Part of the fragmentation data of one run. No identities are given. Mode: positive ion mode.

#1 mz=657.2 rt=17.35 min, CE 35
| m/z | rel. int. |
|---|---|
| 494.9 | 52 |
| 441.1 | 8 |
| 333.2 | 100 |

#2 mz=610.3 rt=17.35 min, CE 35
| m/z | rel. int. |
|---|---|
| 592.4 | 5 |
| 578.3 | 38 |
| 577.4 | 7 |
| 449.2 | 100 |
| 448.2 | 55 |
| 437.1 | 14 |
| 436.1 | 8 |
| 398.2 | 100 |
| 397.2 | 60 |
| 369.3 | 8 |
| 368.3 | 5 |
| 366.2 | 12 |
| 365.2 | 9 |
| 237.2 | 4 |
| 236.3 | 9 |
| 196.2 | 7 |
| 195.2 | 15 |
| 174.2 | 3 |

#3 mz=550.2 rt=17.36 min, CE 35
| m/z | rel. int. |
|---|---|
| 532.8 | 77 |
| 531.8 | 100 |
| 531.0 | 25 |
| 529.7 | 13 |
| 528.8 | 19 |
| 527.8 | 14 |
| 519.2 | 21 |
| 514.3 | 16 |
| 513.1 | 11 |
| 504.7 | 32 |
| 504.1 | 40 |
| 503.2 | 13 |
| 495.8 | 24 |
| 492.2 | 25 |
| 489.7 | 19 |
| 470.1 | 10 |
| 468.6 | 24 |
| 453.8 | 10 |
| 444.0 | 29 |
| 441.7 | 14 |
| 438.0 | 11 |
| 437.3 | 12 |
| 430.4 | 14 |
| 426.2 | 17 |
| 421.1 | 17 |
| 418.2 | 13 |
| 416.3 | 20 |
| 388.3 | 58 |
| 381.2 | 12 |
| 344.3 | 10 |
| 338.7 | 20 |
| 320.3 | 12 |
| 311.6 | 21 |
| 303.3 | 11 |
| 229.1 | 20 |
| 194.8 | 17 |

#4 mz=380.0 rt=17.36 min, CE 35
| m/z | rel. int. |
|---|---|
| 311.9 | 100 |

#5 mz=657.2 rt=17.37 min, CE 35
| m/z | rel. int. |
|---|---|
| 494.9 | 48 |
| 441.1 | 9 |
| 333.1 | 100 |

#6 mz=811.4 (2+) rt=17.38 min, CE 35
| m/z | rel. int. |
|---|---|
| 1222.6 | 5 |
| 1221.6 | 3 |
| 1166.6 | 5 |
| 1165.5 | 15 |
| 1164.5 | 6 |
| 1066.5 | 6 |
| 1065.5 | 3 |
| 793.6 | 9 |
| 789.0 | 7 |
| 788.2 | 13 |
| 737.0 | 100 |
| 736.3 | 17 |
| 728.1 | 5 |
| 723.4 | 5 |
| 722.7 | 10 |
| 680.9 | 10 |
| 680.2 | 49 |
| 666.9 | 7 |
| 666.2 | 12 |

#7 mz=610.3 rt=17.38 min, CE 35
| m/z | rel. int. |
|---|---|
| 592.4 | 5 |
| 578.3 | 35 |
| 577.2 | 10 |
| 449.2 | 94 |
| 448.2 | 72 |
| 437.3 | 10 |
| 436.3 | 11 |
| 435.3 | 4 |
| 398.2 | 100 |
| 397.2 | 64 |
| 369.2 | 9 |
| 368.1 | 7 |
| 366.2 | 12 |
| 365.2 | 9 |
| 237.1 | 5 |
| 236.2 | 9 |
| 196.3 | 5 |
| 195.2 | 15 |

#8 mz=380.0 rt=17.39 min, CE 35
| m/z | rel. int. |
|---|---|
| 311.9 | 100 |

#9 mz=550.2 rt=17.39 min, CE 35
| m/z | rel. int. |
|---|---|
| 541.1 | 13 |
| 538.1 | 53 |
| 537.2 | 86 |
| 532.1 | 46 |
| 531.4 | 43 |
| 530.7 | 100 |
| 528.8 | 37 |
| 527.6 | 59 |
| 523.2 | 12 |
| 522.4 | 15 |
| 518.3 | 43 |
| 506.1 | 15 |
| 494.7 | 36 |
| 494.0 | 44 |
| 488.1 | 36 |
| 473.3 | 10 |
| 468.8 | 28 |
| 466.3 | 17 |
| 462.8 | 10 |
| 455.9 | 53 |
| 444.1 | 38 |
| 438.8 | 74 |
| 433.2 | 13 |
| 430.0 | 16 |
| 416.9 | 41 |
| 388.1 | 43 |
| 379.1 | 10 |
| 370.0 | 15 |
| 357.0 | 27 |
| 336.1 | 15 |
| 302.2 | 15 |
| 286.1 | 12 |
| 280.0 | 34 |
| 267.2 | 14 |
| 210.1 | 11 |
| 207.3 | 25 |

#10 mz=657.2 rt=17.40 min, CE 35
| m/z | rel. int. |
|---|---|
| 494.9 | 50 |
| 441.2 | 11 |
| 333.1 | 100 |

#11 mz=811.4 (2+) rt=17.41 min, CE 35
| m/z | rel. int. |
|---|---|
| 1222.6 | 9 |
| 1221.6 | 6 |
| 1166.5 | 5 |
| 1165.5 | 19 |
| 1164.6 | 10 |
| 1066.4 | 12 |
| 1065.4 | 6 |
| 995.5 | 4 |
| 994.4 | 5 |
| 802.0 | 3 |
| 793.6 | 10 |
| 789.0 | 6 |
| 788.2 | 20 |
| 738.0 | 4 |
| 737.0 | 100 |
| 736.4 | 42 |
| 728.1 | 8 |
| 723.5 | 4 |
| 722.7 | 15 |
| 681.3 | 3 |
| 680.3 | 80 |
| 666.9 | 4 |
| 666.2 | 15 |
| 308.2 | 3 |

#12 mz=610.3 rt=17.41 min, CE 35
| m/z | rel. int. |
|---|---|
| 593.2 | 5 |
| 592.2 | 6 |
| 578.4 | 37 |
| 577.2 | 8 |
| 449.1 | 98 |
| 448.2 | 82 |
| 437.2 | 14 |
| 436.2 | 8 |
| 435.3 | 4 |
| 398.2 | 100 |
| 397.2 | 78 |
| 369.3 | 9 |
| 368.2 | 10 |
| 367.3 | 3 |
| 366.2 | 15 |
| 365.2 | 11 |
| 237.3 | 5 |
| 236.2 | 9 |
| 224.2 | 3 |
| 196.2 | 7 |
| 195.1 | 19 |
| 174.3 | 4 |

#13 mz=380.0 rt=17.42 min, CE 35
| m/z | rel. int. |
|---|---|
| 311.9 | 100 |

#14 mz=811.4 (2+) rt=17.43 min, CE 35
| m/z | rel. int. |
|---|---|
| 1222.5 | 10 |
| 1166.7 | 5 |
| 1165.6 | 16 |
| 1164.7 | 10 |
| 1066.4 | 6 |
| 1065.5 | 3 |
| 994.6 | 4 |
| 794.0 | 7 |
| 793.2 | 4 |
| 788.5 | 23 |
| 737.4 | 28 |
| 736.8 | 100 |
| 727.8 | 5 |
| 723.5 | 6 |
| 722.8 | 13 |
| 680.9 | 18 |
| 680.2 | 51 |
| 667.1 | 4 |
| 666.2 | 14 |
| 308.3 | 4 |

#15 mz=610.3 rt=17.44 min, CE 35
| m/z | rel. int. |
|---|---|
| 592.3 | 3 |
| 578.4 | 29 |
| 577.7 | 11 |
| 449.3 | 92 |
| 448.2 | 59 |
| 437.3 | 12 |
| 436.2 | 7 |
| 398.2 | 100 |
| 397.2 | 55 |
| 369.2 | 14 |
| 368.0 | 10 |
| 366.3 | 14 |
| 365.3 | 8 |
| 237.2 | 4 |
| 236.2 | 6 |
| 196.2 | 6 |
| 195.1 | 18 |

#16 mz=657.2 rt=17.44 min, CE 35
| m/z | rel. int. |
|---|---|
| 494.9 | 48 |
| 481.1 | 4 |
| 441.2 | 8 |
| 333.1 | 100 |

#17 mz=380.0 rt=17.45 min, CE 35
| m/z | rel. int. |
|---|---|
| 311.9 | 100 |

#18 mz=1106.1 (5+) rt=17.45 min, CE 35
| m/z | rel. int. |
|---|---|
| 1966.9 | 7 |
| 1898.3 | 13 |
| 1890.3 | 6 |
| 1863.8 | 6 |
| 1862.8 | 8 |
| 1748.9 | 9 |
| 1555.4 | 5 |
| 1478.7 | 25 |
| 1478.1 | 27 |
| 1472.4 | 12 |
| 1469.6 | 5 |
| 1463.5 | 6 |
| 1445.8 | 24 |
| 1445.1 | 78 |
| 1439.5 | 18 |
| 1354.1 | 100 |
| 1353.4 | 18 |
| 1350.0 | 5 |
| 1349.3 | 13 |
| 1347.1 | 7 |
| 1342.5 | 6 |
| 1336.1 | 9 |
| 1321.9 | 8 |
| 1311.5 | 17 |
| 1302.4 | 13 |
| 1299.6 | 5 |
| 1293.9 | 7 |
| 1229.5 | 7 |
| 1083.5 | 7 |
| 1079.8 | 12 |
| 1077.9 | 7 |
| 1074.2 | 10 |
| 1072.8 | 4 |
| 980.5 | 10 |
| 597.8 | 9 |
| 491.0 | 5 |

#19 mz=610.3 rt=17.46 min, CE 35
| m/z | rel. int. |
|---|---|
| 592.4 | 6 |
| 578.3 | 32 |
| 577.4 | 8 |
| 449.2 | 100 |
| 448.2 | 65 |
| 437.3 | 11 |
| 436.3 | 8 |
| 435.2 | 3 |
| 398.2 | 99 |
| 397.3 | 65 |
| 369.3 | 11 |
| 368.2 | 7 |
| 366.2 | 13 |
| 365.2 | 7 |
| 237.2 | 4 |
| 236.2 | 9 |
| 196.1 | 6 |
| 195.1 | 14 |
| 174.2 | 3 |

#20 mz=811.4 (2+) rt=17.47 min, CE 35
| m/z | rel. int. |
|---|---|
| 1223.5 | 4 |
| 1222.5 | 8 |
| 1166.6 | 6 |
| 1165.6 | 19 |
| 1164.6 | 8 |
| 1066.4 | 8 |
| 1065.4 | 3 |
| 995.5 | 3 |
| 994.6 | 4 |
| 794.1 | 6 |
| 793.4 | 5 |
| 788.5 | 21 |
| 737.5 | 26 |
| 736.7 | 100 |
| 728.1 | 6 |
| 723.4 | 5 |
| 722.8 | 13 |
| 680.9 | 16 |
| 680.2 | 46 |
| 666.9 | 6 |
| 666.2 | 11 |

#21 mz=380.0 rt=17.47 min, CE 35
| m/z | rel. int. |
|---|---|
| 311.9 | 100 |

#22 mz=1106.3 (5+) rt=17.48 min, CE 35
| m/z | rel. int. |
|---|---|
| 1899.3 | 15 |
| 1898.6 | 9 |
| 1862.7 | 7 |
| 1798.3 | 5 |
| 1478.4 | 32 |
| 1463.6 | 5 |
| 1445.9 | 21 |
| 1445.2 | 89 |
| 1439.6 | 36 |
| 1433.8 | 5 |
| 1428.3 | 5 |
| 1354.4 | 100 |
| 1353.8 | 26 |
| 1349.5 | 18 |
| 1347.1 | 8 |
| 1336.3 | 12 |
| 1318.7 | 5 |
| 1318.0 | 12 |
| 1311.9 | 27 |
| 1304.2 | 7 |
| 1303.0 | 7 |
| 1286.9 | 7 |
| 1282.3 | 8 |
| 1199.4 | 8 |
| 1161.2 | 9 |
| 1083.7 | 13 |
| 1078.4 | 11 |
| 1071.8 | 4 |
| 980.7 | 10 |
| 963.7 | 5 |
| 902.4 | 5 |
| 797.9 | 9 |
| 740.7 | 5 |
| 598.0 | 16 |
| 540.6 | 5 |
| 490.9 | 6 |

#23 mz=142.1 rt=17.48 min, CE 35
| m/z | rel. int. |
|---|---|
| 130.6 | 19 |
| 130.0 | 7 |
| 125.3 | 3 |
| 124.3 | 7 |
| 121.7 | 100 |
| 114.2 | 8 |
| 98.2 | 4 |
| 56.3 | 4 |

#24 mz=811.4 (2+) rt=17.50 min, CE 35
| m/z | rel. int. |
|---|---|
| 1222.5 | 7 |
| 1221.6 | 3 |
| 1166.6 | 5 |
| 1165.5 | 19 |
| 1164.5 | 8 |
| 1066.5 | 8 |
| 1065.6 | 5 |
| 995.4 | 4 |
| 994.5 | 3 |
| 793.7 | 10 |
| 789.1 | 9 |
| 788.3 | 15 |
| 737.5 | 21 |
| 736.8 | 100 |
| 728.0 | 5 |
| 722.8 | 13 |
| 680.5 | 55 |
| 679.8 | 12 |
| 666.6 | 12 |
| 665.8 | 4 |

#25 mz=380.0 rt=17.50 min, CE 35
| m/z | rel. int. |
|---|---|
| 311.9 | 100 |

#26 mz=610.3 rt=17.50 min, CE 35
| m/z | rel. int. |
|---|---|
| 593.3 | 4 |
| 592.4 | 6 |
| 578.3 | 34 |
| 577.4 | 8 |
| 449.2 | 99 |
| 448.2 | 69 |
| 437.1 | 11 |
| 436.2 | 9 |
| 435.4 | 4 |
| 398.2 | 100 |
| 397.2 | 56 |
| 369.2 | 10 |
| 368.2 | 8 |
| 367.3 | 3 |
| 366.2 | 13 |
| 365.1 | 8 |
| 237.3 | 4 |
| 236.2 | 8 |
| 224.2 | 3 |
| 196.2 | 5 |
| 195.2 | 17 |

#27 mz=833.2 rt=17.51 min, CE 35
| m/z | rel. int. |
|---|---|
| 671.0 | 27 |
| 670.2 | 3 |
| 509.1 | 51 |
| 347.2 | 100 |
| 332.2 | 11 |
| 317.0 | 3 |

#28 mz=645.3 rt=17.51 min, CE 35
| m/z | rel. int. |
|---|---|
| 635.3 | 37 |
| 632.7 | 58 |
| 628.6 | 67 |
| 627.1 | 100 |
| 622.8 | 26 |
| 619.9 | 16 |
| 613.3 | 38 |
| 596.2 | 49 |
| 580.2 | 10 |
| 558.2 | 20 |
| 556.3 | 30 |
| 554.1 | 15 |
| 549.6 | 48 |
| 538.2 | 22 |
| 527.0 | 23 |
| 511.0 | 33 |
| 483.4 | 35 |
| 482.7 | 58 |
| 480.3 | 11 |
| 469.2 | 22 |
| 464.9 | 49 |
| 463.8 | 10 |
| 456.2 | 14 |
| 451.6 | 15 |
| 448.1 | 17 |
| 438.8 | 21 |
| 436.1 | 11 |
| 433.3 | 13 |
| 425.3 | 15 |
| 423.5 | 11 |
| 417.2 | 18 |
| 413.2 | 36 |
| 394.5 | 19 |
| 334.4 | 14 |
| 303.1 | 10 |
| 228.9 | 17 |

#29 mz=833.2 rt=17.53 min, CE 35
| m/z | rel. int. |
|---|---|
| 670.9 | 25 |
| 509.0 | 46 |
| 347.1 | 100 |
| 332.1 | 11 |

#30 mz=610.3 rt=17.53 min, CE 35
| m/z | rel. int. |
|---|---|
| 592.3 | 4 |
| 578.3 | 39 |
| 577.4 | 9 |
| 449.2 | 91 |
| 448.2 | 65 |
| 437.2 | 14 |
| 436.1 | 7 |
| 398.3 | 100 |
| 397.2 | 52 |
| 369.2 | 9 |
| 368.2 | 8 |
| 366.3 | 11 |
| 365.2 | 6 |
| 237.2 | 4 |
| 236.2 | 7 |
| 224.3 | 4 |
| 196.2 | 5 |
| 195.2 | 18 |
| 174.2 | 3 |

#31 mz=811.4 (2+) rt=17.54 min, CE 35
| m/z | rel. int. |
|---|---|
| 1222.6 | 8 |
| 1221.6 | 3 |
| 1166.5 | 7 |
| 1165.5 | 16 |
| 1164.7 | 9 |
| 1067.4 | 3 |
| 1066.4 | 6 |
| 802.1 | 3 |
| 794.6 | 3 |
| 793.6 | 11 |
| 788.5 | 18 |
| 737.5 | 26 |
| 736.8 | 100 |
| 728.0 | 6 |
| 723.0 | 12 |
| 681.1 | 10 |
| 680.3 | 52 |
| 666.6 | 15 |
| 666.0 | 5 |
| 308.2 | 3 |

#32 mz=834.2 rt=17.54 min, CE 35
| m/z | rel. int. |
|---|---|
| 809.7 | 3 |
| 802.5 | 10 |
| 793.7 | 8 |
| 752.5 | 6 |
| 696.0 | 5 |
| 672.1 | 42 |
| 671.3 | 27 |
| 510.0 | 64 |
| 509.0 | 28 |
| 348.2 | 87 |
| 347.1 | 100 |
| 333.2 | 7 |
| 332.1 | 11 |

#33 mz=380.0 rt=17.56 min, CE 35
| m/z | rel. int. |
|---|---|
| 312.0 | 100 |

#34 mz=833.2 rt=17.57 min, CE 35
| m/z | rel. int. |
|---|---|
| 670.8 | 25 |
| 509.0 | 43 |
| 347.1 | 100 |
| 332.2 | 9 |

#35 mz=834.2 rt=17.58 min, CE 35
| m/z | rel. int. |
|---|---|
| 814.8 | 3 |
| 802.4 | 7 |
| 793.8 | 6 |
| 695.8 | 5 |
| 681.7 | 4 |
| 671.9 | 33 |
| 671.0 | 15 |
| 641.9 | 4 |
| 510.0 | 44 |
| 509.0 | 37 |
| 480.4 | 5 |
| 348.1 | 78 |
| 347.1 | 100 |
| 332.0 | 8 |

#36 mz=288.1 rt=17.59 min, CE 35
| m/z | rel. int. |
|---|---|
| 270.1 | 53 |
| 177.2 | 96 |
| 138.2 | 44 |
| 112.2 | 100 |
| 95.2 | 46 |

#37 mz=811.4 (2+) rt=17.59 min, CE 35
| m/z | rel. int. |
|---|---|
| 1222.4 | 9 |
| 1166.5 | 4 |
| 1165.5 | 16 |
| 1164.5 | 8 |
| 1066.4 | 7 |
| 1065.5 | 4 |
| 995.5 | 3 |
| 994.5 | 4 |
| 794.5 | 3 |
| 793.7 | 7 |
| 788.5 | 23 |
| 737.5 | 36 |
| 736.7 | 100 |
| 728.0 | 7 |
| 723.7 | 3 |
| 722.9 | 20 |
| 681.3 | 4 |
| 680.4 | 67 |
| 666.9 | 5 |
| 666.1 | 15 |

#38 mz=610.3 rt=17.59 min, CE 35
| m/z | rel. int. |
|---|---|
| 593.1 | 3 |
| 592.2 | 3 |
| 578.3 | 37 |
| 577.1 | 5 |
| 449.2 | 94 |
| 448.2 | 65 |
| 437.2 | 12 |
| 436.2 | 9 |
| 435.3 | 3 |
| 398.2 | 100 |
| 397.2 | 58 |
| 369.1 | 11 |
| 368.2 | 7 |
| 366.2 | 12 |
| 365.2 | 9 |
| 237.2 | 4 |
| 236.2 | 8 |
| 196.2 | 6 |
| 195.2 | 18 |
| 174.1 | 4 |

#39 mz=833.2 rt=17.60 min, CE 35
| m/z | rel. int. |
|---|---|
| 671.0 | 27 |
| 508.9 | 44 |
| 347.2 | 100 |
| 332.1 | 11 |

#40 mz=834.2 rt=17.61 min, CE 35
| m/z | rel. int. |
|---|---|
| 802.4 | 8 |
| 794.1 | 3 |
| 793.4 | 4 |
| 761.0 | 4 |
| 752.6 | 8 |
| 750.8 | 3 |
| 729.6 | 3 |
| 696.1 | 6 |
| 671.9 | 35 |
| 670.7 | 5 |
| 510.1 | 55 |
| 509.0 | 27 |
| 480.2 | 5 |
| 348.2 | 84 |
| 347.1 | 100 |
| 333.2 | 12 |
| 332.3 | 9 |

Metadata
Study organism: Spinacia oleracea
MS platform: LTQ-FT (Thermo Fisher Scientific)
Sample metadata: cultivar: Kurohaminstarland; organism: Spinacia oleracea; tissue: leaf
Data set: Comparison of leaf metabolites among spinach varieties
